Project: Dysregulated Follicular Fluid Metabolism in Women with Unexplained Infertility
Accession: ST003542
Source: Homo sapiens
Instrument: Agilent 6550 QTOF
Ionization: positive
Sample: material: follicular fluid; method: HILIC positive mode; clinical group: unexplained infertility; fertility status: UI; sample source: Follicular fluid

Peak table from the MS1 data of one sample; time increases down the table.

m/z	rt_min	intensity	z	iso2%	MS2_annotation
347.1527	14.08	2.1e4	1	8
130.0849	14.14	4.3e4	1	-
194.1153	14.14	9.1e3	-	-
156.0748	14.22	1.7e4	1	-
162.0740	14.22	8.8e3	-	-
275.0943	14.28	5.0e4	-	-
110.0700	14.36	1.2e4	-	-
154.0481	14.36	9.5e3	-	-
292.1002	14.42	5.5e4	1	-
310.1111	14.42	4.2e4	1	-
276.1168	14.56	1.2e5	1	2	C10H18N3O6+
147.0748	14.56	3.9e4	-	-
219.0955	14.56	1.6e4	-	-
298.0986	14.64	1.1e4	-	-
369.2131	14.70	2.1e4	1	-
309.1447	14.70	1.5e4	-	-
175.1169	14.70	1.4e4	-	-
308.1609	14.70	1.4e4	-	-
468.2452	14.70	1.1e4	1	12
395.2286	14.70	1.1e4	1	-
324.1916	14.70	1.1e4	-	-
298.1767	14.70	1.1e4	1	-
511.2866	14.70	9.5e3	1	-
148.0591	14.78	2.5e5	1	1
130.0488	14.78	2.1e5	1	1
212.0929	14.78	1.8e5	1	4
283.1295	14.78	8.2e4	1	-
102.0537	14.78	3.5e4	-	-
423.2234	14.78	2.2e4	1	-
176.0721	14.78	2.0e4	-	-
338.1711	14.78	1.3e4	-	-
425.2041	14.78	1.3e4	-	-
452.2495	14.78	1.2e4	1	-
266.1045	14.78	1.0e4	-	-
383.2288	14.78	9.2e3	1	-
354.1665	14.83	3.8e4	-	-
352.1867	14.83	2.9e4	1	-
326.1715	14.83	2.5e4	1	-
397.2082	14.83	2.1e4	1	-
440.2492	14.83	1.6e4	1	11
